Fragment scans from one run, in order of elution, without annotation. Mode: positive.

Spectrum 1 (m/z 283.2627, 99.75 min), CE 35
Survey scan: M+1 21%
<pre>
82.9537, 4
94.9019, 8
100.8694, 5
109.1453, 10
114.9166, 9
135.1191, 21
149.0783, 4
163.1114, 9
168.8126, 4
176.9958, 15
195.1758, 10
205.1775, 11
225.2179, 5
239.3016, 16
241.1109, 12
247.2645, 39
265.2505, 100
266.2380, 5
</pre>

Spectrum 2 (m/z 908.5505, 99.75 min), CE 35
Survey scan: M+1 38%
<pre>
329.3076, 18
415.0297, 14
419.1389, 3
460.4113, 5
471.5552, 4
477.3874, 5
533.0410, 6
653.0759, 3
694.7772, 14
699.5988, 14
787.4072, 41
808.1663, 10
854.5287, 14
891.1851, 100
</pre>

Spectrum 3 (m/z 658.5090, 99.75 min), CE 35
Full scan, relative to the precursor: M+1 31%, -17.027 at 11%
<pre>
243.2234, 4
265.1123, 4
266.9113, 8
403.4927, 7
415.3481, 4
436.4657, 9
459.3049, 5
488.6722, 3
508.7379, 3
523.2791, 14
559.6118, 3
599.1369, 3
605.5490, 8
609.2219, 4
623.0720, 7
627.5260, 6
640.6901, 16
641.5160, 100
</pre>

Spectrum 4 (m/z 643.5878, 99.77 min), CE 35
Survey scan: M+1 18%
<pre>
228.0681, 100
376.3090, 45
411.8361, 35
555.3898, 98
</pre>

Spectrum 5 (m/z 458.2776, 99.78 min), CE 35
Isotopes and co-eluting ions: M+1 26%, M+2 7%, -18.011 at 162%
<pre>
165.0530, 10
215.0918, 21
311.7008, 45
366.0540, 11
391.2498, 69
422.4568, 42
439.3187, 11
440.4988, 100
441.2122, 93
</pre>

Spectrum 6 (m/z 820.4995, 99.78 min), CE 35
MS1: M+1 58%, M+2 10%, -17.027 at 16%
<pre>
329.2611, 7
352.9925, 11
416.8716, 5
431.0099, 6
463.7314, 7
517.4028, 5
591.3853, 5
595.3056, 16
611.3245, 6
691.3782, 26
697.1560, 4
699.3557, 71
721.4214, 4
723.8394, 5
759.0824, 7
788.4671, 4
802.8380, 34
803.5167, 100
</pre>

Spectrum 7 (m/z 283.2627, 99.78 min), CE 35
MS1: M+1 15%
<pre>
94.9982, 11
100.8752, 6
108.9929, 4
113.0112, 4
115.1067, 7
135.1080, 11
140.9282, 5
142.8348, 5
149.0606, 16
151.0872, 12
177.1777, 13
191.2383, 7
199.0752, 5
224.9183, 11
227.2096, 5
247.2331, 42
265.2036, 100
266.2653, 9
</pre>

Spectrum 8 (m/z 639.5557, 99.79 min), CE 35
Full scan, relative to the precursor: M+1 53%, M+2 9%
<pre>
341.0233, 15
359.2769, 14
369.4203, 14
370.4424, 36
371.3157, 39
389.2494, 100
390.3122, 42
406.8167, 21
449.2748, 17
468.5605, 17
591.5555, 39
594.0919, 15
609.0703, 20
611.7622, 24
612.7862, 29
621.4503, 66
622.5513, 69
623.3251, 26
</pre>

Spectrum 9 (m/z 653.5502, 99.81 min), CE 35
<pre>
201.0179, 12
355.3876, 6
382.8416, 11
383.4543, 6
389.3827, 14
401.3307, 31
407.1432, 8
431.2795, 6
433.1630, 10
439.2785, 9
443.2982, 6
471.5378, 9
507.4290, 17
513.3237, 11
523.5550, 13
599.5457, 68
635.4562, 100
637.0700, 17
</pre>

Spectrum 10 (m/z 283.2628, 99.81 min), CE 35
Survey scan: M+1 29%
<pre>
80.9303, 3
96.9446, 2
109.0154, 7
123.0578, 3
135.0940, 3
151.1019, 3
155.0119, 4
168.8656, 2
171.1749, 2
177.1774, 3
199.1201, 3
204.7660, 2
210.9376, 4
225.1251, 5
226.9783, 2
247.2710, 30
265.2128, 100
</pre>

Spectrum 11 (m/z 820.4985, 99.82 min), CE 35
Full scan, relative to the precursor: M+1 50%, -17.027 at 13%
<pre>
327.0012, 3
329.2984, 7
416.3982, 4
477.0829, 8
514.8348, 3
520.6565, 4
595.1426, 5
653.5609, 4
655.3466, 9
697.4975, 3
699.2103, 87
715.1143, 6
767.5805, 4
783.6230, 3
785.4709, 7
792.0541, 4
799.5054, 3
803.2769, 100
</pre>

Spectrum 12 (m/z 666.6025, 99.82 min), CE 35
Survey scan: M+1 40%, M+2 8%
<pre>
311.2733, 27
315.0450, 12
385.0779, 26
482.0298, 97
582.6730, 17
625.7099, 25
632.4461, 9
649.7615, 100
</pre>

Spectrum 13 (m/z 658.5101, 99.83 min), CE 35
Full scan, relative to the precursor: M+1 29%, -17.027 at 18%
<pre>
241.2167, 3
271.0862, 3
315.1834, 7
338.9608, 3
353.3137, 5
413.8359, 3
419.1519, 11
459.2722, 9
472.4936, 3
505.2256, 3
506.4120, 3
509.3443, 3
523.0198, 15
553.6827, 4
623.5142, 7
627.3829, 8
640.0966, 4
641.4131, 100
</pre>

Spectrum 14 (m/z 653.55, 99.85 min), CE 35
<pre>
265.3238, 10
317.2517, 9
323.3956, 13
365.3864, 23
369.4224, 11
383.1617, 19
389.3459, 10
401.3025, 12
406.8053, 18
443.1839, 10
471.4762, 20
508.3372, 9
574.6144, 10
599.8225, 19
624.4957, 19
635.4935, 100
636.1006, 27
636.8926, 11
</pre>

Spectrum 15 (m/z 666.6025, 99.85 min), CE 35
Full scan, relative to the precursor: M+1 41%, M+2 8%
<pre>
323.1214, 27
349.2653, 11
355.9273, 14
364.7864, 42
415.1388, 26
417.2819, 13
435.2131, 18
436.9550, 24
443.2036, 13
555.9594, 17
572.3712, 11
583.2068, 11
595.2247, 18
614.8661, 19
625.6940, 49
633.4822, 19
643.4759, 15
649.5625, 100
</pre>

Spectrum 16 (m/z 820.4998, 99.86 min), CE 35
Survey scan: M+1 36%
<pre>
308.7858, 3
329.1694, 11
353.1436, 4
372.7951, 2
447.3267, 2
463.4125, 4
477.1117, 6
521.0623, 2
595.0696, 12
611.2991, 4
655.2087, 5
659.4821, 2
699.2795, 43
783.8917, 2
785.2376, 4
789.2114, 4
802.0262, 4
803.3501, 100
</pre>

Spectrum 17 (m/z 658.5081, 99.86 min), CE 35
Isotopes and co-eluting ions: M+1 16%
<pre>
220.8505, 2
265.0273, 5
293.1899, 3
309.1005, 3
315.0995, 3
353.7032, 3
408.9259, 2
419.4909, 4
432.8896, 2
459.3345, 12
523.2877, 4
551.2592, 2
581.3657, 2
620.1568, 4
623.5357, 6
626.8699, 5
641.3679, 100
</pre>

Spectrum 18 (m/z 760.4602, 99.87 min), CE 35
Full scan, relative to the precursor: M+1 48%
<pre>
224.2029, 9
225.1908, 23
311.0472, 5
313.1265, 6
315.2136, 7
321.1549, 16
430.9844, 5
567.2548, 13
598.2968, 11
604.0272, 10
608.9918, 52
611.3911, 7
655.1458, 9
707.3577, 10
741.9636, 36
742.8533, 96
743.4584, 100
744.6465, 15
</pre>

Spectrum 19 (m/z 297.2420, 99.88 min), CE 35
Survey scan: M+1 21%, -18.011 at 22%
<pre>
108.9243, 2
123.9717, 2
139.1216, 3
196.8376, 2
211.1344, 2
237.0238, 5
239.2557, 14
242.8435, 2
261.2766, 5
279.2185, 100
</pre>

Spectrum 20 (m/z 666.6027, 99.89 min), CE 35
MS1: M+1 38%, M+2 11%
<pre>
326.9150, 14
403.7457, 18
457.2457, 8
469.4708, 36
487.4368, 10
489.9827, 11
499.4994, 9
540.4924, 15
597.1239, 26
601.2570, 31
609.6354, 15
611.5391, 13
623.8802, 10
633.4775, 16
637.2400, 11
644.1348, 9
649.5163, 100
650.9539, 11
</pre>

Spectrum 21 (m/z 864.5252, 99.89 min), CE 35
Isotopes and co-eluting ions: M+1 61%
<pre>
329.3587, 16
433.4779, 4
461.4034, 6
477.2633, 11
533.4103, 4
535.3299, 4
549.0608, 6
570.7934, 4
611.1503, 3
646.9225, 3
653.2723, 8
657.5294, 7
698.9830, 5
741.2948, 5
743.3779, 53
759.8351, 7
818.5823, 7
847.2289, 100
</pre>

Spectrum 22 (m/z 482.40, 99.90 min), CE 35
<pre>
175.0599, 3
281.2227, 2
283.2628, 9
381.9242, 3
415.1943, 3
447.0930, 3
451.3877, 16
464.1374, 7
465.3716, 100
</pre>

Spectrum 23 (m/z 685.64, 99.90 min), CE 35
<pre>
237.0338, 6
262.9340, 5
330.8906, 5
338.7720, 4
371.6532, 5
399.6675, 10
441.3605, 17
553.5587, 8
557.3148, 10
560.2548, 5
565.3058, 20
598.0187, 5
642.0858, 9
643.3832, 25
647.3428, 13
651.4072, 5
667.0842, 100
668.0600, 40
</pre>

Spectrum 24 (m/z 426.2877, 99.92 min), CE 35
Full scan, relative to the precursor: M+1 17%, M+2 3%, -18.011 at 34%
<pre>
153.0598, 14
201.0751, 19
233.2564, 12
235.9227, 6
244.9538, 11
273.3149, 6
281.3184, 24
283.7052, 15
341.0464, 10
344.6603, 7
377.0494, 5
380.2768, 7
382.4074, 9
391.1718, 24
394.3317, 7
395.3256, 8
408.1060, 100
409.1284, 21
</pre>

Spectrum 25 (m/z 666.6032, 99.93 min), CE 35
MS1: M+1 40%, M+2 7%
<pre>
209.1217, 26
319.0443, 62
319.8577, 28
326.9837, 32
349.2832, 47
393.4479, 84
533.3576, 64
563.6376, 76
568.4185, 48
576.0728, 33
599.4683, 72
603.3890, 34
620.6577, 27
630.0886, 75
631.3742, 33
638.4836, 100
643.3394, 57
648.8466, 96
</pre>

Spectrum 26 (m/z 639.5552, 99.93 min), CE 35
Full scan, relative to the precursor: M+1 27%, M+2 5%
<pre>
273.3403, 5
341.2737, 5
369.2893, 5
371.3553, 29
373.0376, 6
387.2631, 11
388.6587, 10
389.2822, 67
406.7811, 19
464.4841, 8
551.1512, 5
563.3749, 6
582.7253, 15
593.6714, 7
603.0856, 11
603.8565, 14
611.7416, 33
621.5290, 100
</pre>

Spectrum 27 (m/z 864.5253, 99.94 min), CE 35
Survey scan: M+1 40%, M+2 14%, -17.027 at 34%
<pre>
239.7908, 28
264.8499, 7
309.0010, 6
316.3341, 12
329.3383, 46
353.2244, 15
441.2679, 6
467.4186, 7
477.2261, 16
523.2576, 7
639.1840, 22
725.5394, 8
743.4210, 97
798.1248, 7
803.7121, 25
831.9324, 6
846.1811, 19
847.3985, 100
</pre>

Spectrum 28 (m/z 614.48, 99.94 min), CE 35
<pre>
203.0666, 18
375.3187, 25
539.3857, 16
553.2469, 10
596.4273, 10
597.4658, 100
</pre>

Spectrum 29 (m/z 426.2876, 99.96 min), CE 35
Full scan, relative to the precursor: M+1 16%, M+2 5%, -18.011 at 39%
<pre>
219.8222, 83
321.8066, 21
324.1956, 92
325.0607, 25
338.8978, 71
380.2371, 100
407.4453, 77
408.2848, 91
409.4252, 17
</pre>

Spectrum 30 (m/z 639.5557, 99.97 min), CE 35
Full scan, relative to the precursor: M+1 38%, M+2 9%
<pre>
216.9682, 22
371.3165, 29
404.6776, 14
407.2551, 100
409.4824, 68
505.5875, 44
523.2375, 22
576.9083, 48
593.3467, 22
611.0545, 26
620.5950, 13
621.5453, 54
</pre>

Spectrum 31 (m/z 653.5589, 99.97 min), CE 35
<pre>
190.9747, 10
219.0267, 18
261.0945, 15
274.7280, 9
341.3466, 29
351.2416, 9
355.3641, 11
371.1964, 15
389.3632, 31
403.4824, 11
426.4448, 16
439.2843, 26
443.4117, 26
589.6135, 32
597.4530, 17
607.5227, 17
617.5931, 10
635.5029, 100
</pre>

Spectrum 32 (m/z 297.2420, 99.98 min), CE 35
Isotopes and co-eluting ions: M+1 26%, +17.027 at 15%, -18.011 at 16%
<pre>
138.9339, 2
196.8897, 9
211.1552, 3
221.1660, 2
239.2218, 18
255.2416, 3
261.1666, 6
279.1927, 100
</pre>

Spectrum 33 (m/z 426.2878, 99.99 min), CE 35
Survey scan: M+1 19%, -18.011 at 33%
<pre>
134.9847, 13
171.0582, 17
189.1863, 11
190.8204, 10
233.0527, 10
267.2522, 12
281.2939, 17
297.3443, 14
339.3220, 9
354.0972, 12
355.2340, 14
355.8416, 11
363.1659, 16
366.6878, 18
391.1251, 12
395.1843, 35
408.0822, 100
409.2355, 48
</pre>

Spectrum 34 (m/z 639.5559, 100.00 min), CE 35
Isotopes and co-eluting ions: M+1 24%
<pre>
243.2530, 5
257.8252, 4
312.6945, 5
355.3488, 5
371.3765, 18
387.1478, 5
389.3999, 50
406.9539, 4
424.3623, 6
431.0032, 8
467.6902, 5
509.3624, 5
527.1868, 5
572.4979, 6
583.6317, 6
595.6146, 8
611.4518, 16
621.4626, 100
</pre>

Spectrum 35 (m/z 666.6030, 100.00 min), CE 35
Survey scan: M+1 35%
<pre>
309.1292, 9
327.0720, 9
415.2227, 6
439.5239, 5
491.1628, 8
568.7491, 19
585.5378, 9
621.1807, 20
648.5494, 100
649.4251, 66
</pre>

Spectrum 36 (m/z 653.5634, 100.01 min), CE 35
<pre>
211.0380, 31
303.1708, 9
305.9368, 10
371.2599, 10
381.3481, 7
387.3815, 14
389.2984, 6
455.4467, 13
469.0329, 16
580.7067, 9
600.1365, 23
607.9489, 29
635.6574, 100
636.3616, 5
</pre>

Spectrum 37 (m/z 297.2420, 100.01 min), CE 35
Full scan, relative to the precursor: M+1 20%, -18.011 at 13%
<pre>
100.1152, 3
169.0539, 3
195.0268, 2
197.0074, 8
211.0645, 6
225.2255, 2
239.2220, 16
241.0116, 2
253.0783, 3
256.8479, 9
261.0357, 5
279.1531, 100
</pre>

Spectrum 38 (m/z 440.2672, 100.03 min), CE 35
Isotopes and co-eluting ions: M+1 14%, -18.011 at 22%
<pre>
161.0791, 15
214.8855, 15
222.2174, 10
239.9344, 25
242.8119, 95
281.1108, 13
325.2999, 10
339.1571, 10
341.0087, 16
353.3558, 14
357.2855, 23
362.9553, 15
386.9113, 42
394.3341, 33
404.6597, 19
408.0292, 71
415.2924, 11
422.4280, 100
</pre>

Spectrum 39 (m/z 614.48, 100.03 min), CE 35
<pre>
219.0370, 4
221.2376, 4
308.6858, 9
314.9536, 5
353.0765, 5
358.9044, 22
371.2438, 4
375.3354, 5
415.3699, 18
449.3027, 6
467.0106, 5
490.8725, 6
509.3644, 7
553.2873, 4
565.3763, 5
583.0958, 42
596.5343, 25
597.4177, 100
</pre>

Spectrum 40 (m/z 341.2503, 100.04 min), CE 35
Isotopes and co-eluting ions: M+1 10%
<pre>
131.0533, 2
191.0709, 4
197.2471, 5
211.1179, 4
223.1700, 2
229.2379, 3
235.0267, 3
245.2172, 5
295.0692, 6
298.9044, 8
299.9588, 4
305.2432, 8
309.2034, 3
314.1622, 2
323.3106, 100
</pre>

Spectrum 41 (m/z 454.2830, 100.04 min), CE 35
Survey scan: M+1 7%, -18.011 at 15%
<pre>
177.1251, 33
179.1054, 21
309.0757, 22
333.8372, 21
348.2442, 17
363.9182, 87
387.0753, 29
404.8790, 31
408.1039, 22
408.7940, 25
413.2319, 32
418.3741, 30
419.2209, 48
422.4739, 40
423.2167, 28
435.5028, 58
436.2764, 100
437.4686, 21
</pre>

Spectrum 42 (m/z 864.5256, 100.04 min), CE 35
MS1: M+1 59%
<pre>
311.1097, 4
329.4020, 10
462.5256, 12
477.4108, 9
507.1620, 4
520.5964, 5
523.1025, 9
551.3079, 12
565.6593, 6
606.5660, 6
637.5363, 4
639.1854, 17
640.8015, 6
655.1664, 8
743.3946, 59
771.9800, 7
846.6805, 14
847.4033, 100
</pre>

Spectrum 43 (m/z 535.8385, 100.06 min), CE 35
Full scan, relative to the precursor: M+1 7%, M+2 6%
<pre>
176.8885, 39
301.3599, 31
313.2701, 100
328.0730, 41
344.2255, 53
351.4297, 24
363.2620, 25
398.3461, 43
447.4423, 49
485.4974, 48
487.5912, 46
490.2810, 84
495.0671, 32
499.0200, 29
511.7502, 66
515.8643, 39
517.4154, 84
518.4323, 73
</pre>

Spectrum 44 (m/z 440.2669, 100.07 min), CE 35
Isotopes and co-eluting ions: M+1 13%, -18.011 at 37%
<pre>
142.9830, 12
172.9998, 18
245.0518, 8
303.2144, 8
326.7305, 12
336.3678, 8
346.3903, 13
350.8615, 10
353.4106, 20
355.3033, 13
397.4899, 11
398.9847, 21
404.1301, 18
405.0544, 18
408.1961, 52
409.3385, 23
422.3256, 100
423.3515, 48
</pre>

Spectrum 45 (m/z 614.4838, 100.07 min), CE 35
<pre>
182.8938, 2
221.0535, 5
309.0092, 4
347.1470, 4
349.3741, 2
351.1729, 3
356.3525, 2
357.2662, 6
405.4571, 3
453.3567, 3
479.1477, 3
491.4760, 2
552.4432, 4
553.5025, 6
582.0992, 2
586.1584, 2
595.9338, 10
597.3842, 100
</pre>

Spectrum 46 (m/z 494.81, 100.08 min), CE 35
<pre>
250.9036, 15
276.9568, 11
295.3273, 9
301.1094, 15
326.3269, 4
332.0637, 7
340.3721, 20
369.2133, 5
407.3496, 6
452.3619, 4
454.2644, 8
470.6727, 4
471.2823, 10
477.2499, 100
478.8235, 14
</pre>

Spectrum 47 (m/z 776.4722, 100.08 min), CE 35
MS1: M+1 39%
<pre>
255.0289, 3
266.9953, 6
268.1652, 4
329.1642, 6
357.3901, 2
373.3499, 2
396.0593, 3
419.4226, 9
486.7634, 3
522.2004, 3
547.5532, 4
551.2435, 7
566.5889, 3
611.4511, 3
655.2906, 46
698.8350, 3
741.0161, 3
759.2928, 100
</pre>

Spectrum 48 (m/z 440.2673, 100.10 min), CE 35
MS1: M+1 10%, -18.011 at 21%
<pre>
153.1666, 3
277.1300, 5
291.1115, 5
320.2592, 4
329.3046, 3
350.7109, 13
357.2750, 4
386.4162, 12
391.3189, 7
394.1546, 6
399.3131, 4
408.0036, 22
408.7826, 6
409.4226, 16
416.8939, 4
421.3891, 17
422.1463, 100
423.2846, 14
</pre>

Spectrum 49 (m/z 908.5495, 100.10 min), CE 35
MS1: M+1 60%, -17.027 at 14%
<pre>
371.4448, 6
385.3187, 5
429.3854, 10
433.4866, 3
477.2638, 8
521.0812, 6
548.8192, 4
639.3467, 4
699.3807, 3
742.5777, 4
743.5136, 8
782.7870, 3
787.3083, 25
803.2479, 4
823.6225, 5
873.5555, 4
885.4594, 5
891.3151, 100
</pre>

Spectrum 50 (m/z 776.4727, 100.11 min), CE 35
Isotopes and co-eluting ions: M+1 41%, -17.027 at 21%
<pre>
309.2164, 6
310.1020, 4
435.0550, 6
505.3392, 4
509.8301, 8
549.2386, 4
551.3552, 12
567.3724, 5
611.2140, 8
619.6132, 4
655.2554, 74
658.6755, 4
670.9194, 6
712.3782, 4
730.2211, 7
741.0617, 6
758.8563, 49
759.4647, 100
</pre>

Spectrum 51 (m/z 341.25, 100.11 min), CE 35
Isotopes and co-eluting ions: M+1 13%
<pre>
120.9431, 4
142.9590, 2
148.9195, 3
159.0633, 3
164.9251, 2
193.2226, 2
210.9867, 3
247.2911, 3
287.0541, 3
305.1765, 6
323.3646, 100
</pre>

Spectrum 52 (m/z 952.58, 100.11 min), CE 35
<pre>
373.1397, 14
375.2253, 10
429.3552, 5
431.2440, 5
477.3633, 16
508.2750, 7
609.4301, 12
639.4904, 10
697.7578, 4
699.3726, 6
701.5813, 14
743.4217, 13
831.2314, 23
891.3216, 6
933.6018, 6
935.5935, 100
936.3195, 34
937.0397, 12
</pre>

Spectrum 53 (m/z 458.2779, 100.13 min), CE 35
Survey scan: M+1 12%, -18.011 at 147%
<pre>
150.8758, 10
206.9487, 8
307.7233, 13
315.1110, 8
330.2286, 14
351.1020, 8
367.2674, 19
391.2151, 12
395.2539, 22
402.4913, 11
408.0541, 8
409.0785, 34
413.3148, 12
426.3808, 19
427.3329, 40
439.4308, 100
440.4319, 83
441.3470, 12
</pre>

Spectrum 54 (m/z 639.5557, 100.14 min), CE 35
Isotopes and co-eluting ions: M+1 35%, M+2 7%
<pre>
187.2288, 5
319.2614, 6
339.4097, 14
345.1920, 6
373.1282, 14
388.2054, 14
389.3938, 36
390.3339, 39
407.1344, 5
426.4504, 16
537.4852, 6
581.5128, 5
591.7127, 13
598.3082, 14
605.3875, 6
611.5966, 6
622.3607, 100
623.2991, 55
</pre>

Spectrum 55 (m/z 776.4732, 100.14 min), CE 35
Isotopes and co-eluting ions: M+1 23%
<pre>
265.0235, 7
443.0452, 3
451.3749, 4
477.1492, 4
499.2848, 4
551.2730, 9
560.4000, 3
567.2186, 3
572.3602, 3
603.7182, 4
611.3592, 4
637.1470, 6
655.3710, 92
671.0967, 5
741.2007, 10
757.8854, 7
758.7900, 14
759.4078, 100
</pre>

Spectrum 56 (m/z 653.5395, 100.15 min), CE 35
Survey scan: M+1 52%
<pre>
215.1002, 15
265.0935, 12
389.1525, 13
393.3234, 9
401.4166, 25
425.0185, 10
434.0101, 10
445.2844, 9
452.9939, 8
519.3470, 16
531.7291, 13
541.3918, 7
583.8105, 8
586.4606, 15
604.5248, 10
626.0598, 17
635.6791, 100
638.1449, 31
</pre>

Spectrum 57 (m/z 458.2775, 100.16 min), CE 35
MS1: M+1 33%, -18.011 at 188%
<pre>
178.8754, 14
206.0416, 14
208.0562, 25
247.2943, 9
277.3261, 13
332.0853, 5
357.3991, 16
371.4019, 9
388.3618, 10
407.3385, 26
407.9712, 7
409.3634, 9
427.2347, 23
431.1264, 6
439.3712, 26
440.2382, 100
440.9344, 43
443.1602, 42
</pre>

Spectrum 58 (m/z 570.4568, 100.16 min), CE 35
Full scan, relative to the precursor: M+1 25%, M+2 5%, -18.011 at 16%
<pre>
281.2280, 3
309.2446, 2
314.8768, 2
330.8457, 7
341.2871, 2
371.3065, 12
509.6769, 4
521.3788, 3
524.2797, 4
539.3720, 5
551.6433, 3
552.4487, 10
553.2862, 100
</pre>

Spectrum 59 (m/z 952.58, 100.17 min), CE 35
<pre>
329.3403, 16
374.4280, 5
431.2653, 7
463.4280, 5
485.2012, 7
670.4680, 6
683.2706, 7
701.6506, 9
702.6821, 6
743.3209, 7
780.0422, 7
829.4240, 8
830.7725, 17
831.4709, 35
847.5348, 6
933.9859, 5
935.2769, 100
935.9891, 55
</pre>

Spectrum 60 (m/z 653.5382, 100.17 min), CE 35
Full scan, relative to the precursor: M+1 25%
<pre>
265.2086, 10
323.3378, 10
365.2384, 9
369.2607, 5
383.1447, 20
387.3278, 5
401.3195, 15
439.3601, 4
453.4603, 8
471.4602, 5
479.2124, 4
523.7036, 5
551.3961, 6
593.4467, 7
599.5773, 23
607.0684, 7
625.6949, 5
635.5550, 100
</pre>

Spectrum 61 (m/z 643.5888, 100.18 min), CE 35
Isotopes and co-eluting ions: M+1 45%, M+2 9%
<pre>
227.7631, 13
429.4849, 10
434.3003, 12
443.4608, 18
506.1782, 10
508.3233, 26
573.1272, 16
576.5634, 15
589.7772, 12
596.9238, 30
602.5529, 17
607.6920, 11
609.3111, 19
612.5260, 80
615.7807, 21
624.9185, 53
625.6630, 100
626.3782, 34
</pre>

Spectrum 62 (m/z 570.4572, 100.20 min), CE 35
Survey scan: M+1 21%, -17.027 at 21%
<pre>
220.8920, 3
315.0877, 3
371.2568, 12
465.5140, 2
509.3188, 3
535.3394, 2
553.2720, 100
</pre>

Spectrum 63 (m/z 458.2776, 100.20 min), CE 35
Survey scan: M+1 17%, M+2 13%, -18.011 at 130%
<pre>
205.0714, 11
207.8297, 14
241.1840, 10
281.2672, 11
296.8911, 14
315.2224, 13
327.3189, 10
345.8308, 14
355.3860, 13
385.3406, 18
390.9956, 32
408.4055, 40
409.2624, 70
417.2399, 16
422.2528, 19
426.9759, 41
440.3488, 100
441.2338, 82
</pre>

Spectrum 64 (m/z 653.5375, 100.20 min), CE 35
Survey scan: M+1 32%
<pre>
201.1581, 6
242.9374, 6
265.2545, 12
365.1177, 10
383.1512, 7
389.3142, 12
401.3423, 17
439.5047, 9
443.3765, 8
447.2777, 5
471.3201, 16
575.7205, 5
599.5550, 18
603.6494, 5
604.4850, 9
618.5309, 15
635.5049, 100
637.5162, 17
</pre>

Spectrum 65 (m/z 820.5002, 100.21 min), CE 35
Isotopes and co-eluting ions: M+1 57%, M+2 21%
<pre>
265.1691, 3
309.2863, 3
329.2941, 4
357.3354, 4
375.2838, 2
463.2911, 3
477.3259, 7
523.2065, 3
551.7948, 3
595.2833, 8
611.4990, 5
623.5726, 2
653.1555, 3
699.2435, 46
725.3889, 5
771.5215, 3
802.2299, 5
803.2652, 100
</pre>

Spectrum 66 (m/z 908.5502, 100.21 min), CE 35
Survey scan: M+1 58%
<pre>
329.2908, 12
373.2422, 5
415.3814, 5
419.3704, 8
463.2864, 5
477.3685, 9
520.9033, 11
611.5284, 4
655.5199, 4
683.4028, 5
743.3914, 4
759.4903, 4
772.6733, 3
787.4263, 58
835.7442, 3
848.9418, 4
890.6401, 20
891.3408, 100
</pre>

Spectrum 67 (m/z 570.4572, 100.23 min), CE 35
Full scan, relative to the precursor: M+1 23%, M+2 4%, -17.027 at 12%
<pre>
315.1736, 4
330.7332, 3
371.2212, 12
465.3417, 3
539.1658, 2
552.6639, 15
553.4252, 100
</pre>

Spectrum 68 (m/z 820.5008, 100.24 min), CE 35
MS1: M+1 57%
<pre>
312.9697, 4
329.3284, 5
354.1356, 4
373.4274, 4
477.1770, 9
505.0389, 5
521.2936, 5
594.7979, 8
595.4730, 9
610.4465, 7
680.7838, 6
699.2920, 94
715.2781, 5
731.6968, 9
758.2855, 4
785.5936, 5
802.7533, 18
803.4373, 100
</pre>

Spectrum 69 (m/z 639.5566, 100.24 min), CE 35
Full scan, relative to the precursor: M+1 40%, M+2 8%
<pre>
283.2849, 22
293.2242, 28
352.9888, 40
370.4439, 9
371.2316, 37
372.2189, 33
389.4171, 42
407.1321, 14
436.2698, 9
534.7197, 17
545.7380, 10
558.6852, 14
575.3878, 22
610.4608, 10
612.2402, 34
621.6675, 52
622.4696, 100
623.1407, 11
</pre>

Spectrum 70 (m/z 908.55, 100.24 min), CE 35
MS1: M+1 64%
<pre>
309.1155, 5
359.0726, 3
373.1996, 4
477.2994, 8
505.2739, 4
523.3226, 4
567.2961, 3
624.5981, 3
655.3090, 4
683.0043, 12
690.5203, 4
697.1046, 3
699.0031, 5
785.2291, 3
787.2948, 44
847.1353, 8
890.0720, 8
891.4889, 100
</pre>

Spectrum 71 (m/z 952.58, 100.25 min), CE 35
<pre>
327.3667, 8
329.0965, 7
371.2455, 4
479.0295, 5
504.0761, 6
602.4520, 11
644.9034, 5
701.6187, 10
743.0208, 9
768.8094, 3
781.4138, 4
787.4012, 4
803.0493, 9
831.2409, 20
847.8303, 10
893.7466, 5
935.4348, 100
936.5718, 18
</pre>

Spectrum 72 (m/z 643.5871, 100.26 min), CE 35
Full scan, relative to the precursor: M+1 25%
<pre>
213.8546, 18
335.6870, 20
372.2119, 16
379.9377, 21
429.5107, 19
460.0933, 25
461.4451, 16
523.4819, 53
529.5228, 20
558.9808, 19
561.4243, 15
589.9800, 46
594.2661, 15
597.4214, 33
612.4146, 51
625.4619, 100
626.2835, 70
627.3483, 40
</pre>

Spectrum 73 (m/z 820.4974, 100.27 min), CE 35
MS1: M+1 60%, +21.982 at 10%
<pre>
311.3816, 7
368.1595, 4
374.4047, 5
420.2152, 4
523.1920, 5
592.6768, 8
595.1395, 4
611.2308, 8
653.1304, 4
661.7894, 12
697.6595, 9
699.3106, 61
715.2751, 3
732.2478, 4
766.5942, 9
775.2725, 5
802.7941, 61
803.4812, 100
</pre>

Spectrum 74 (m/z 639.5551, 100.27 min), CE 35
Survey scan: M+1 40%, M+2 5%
<pre>
227.0858, 9
369.2750, 32
371.3099, 50
389.4282, 54
390.2134, 39
408.2911, 9
439.1581, 17
566.0989, 9
573.5927, 10
591.5701, 14
594.3506, 15
608.2556, 15
609.1122, 11
611.8050, 22
612.5889, 44
621.5755, 44
622.5240, 100
623.2673, 40
</pre>

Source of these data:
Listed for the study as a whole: food metagenome, blank sample
Mass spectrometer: LTQ-FT (Thermo Fisher Scientific)
Sample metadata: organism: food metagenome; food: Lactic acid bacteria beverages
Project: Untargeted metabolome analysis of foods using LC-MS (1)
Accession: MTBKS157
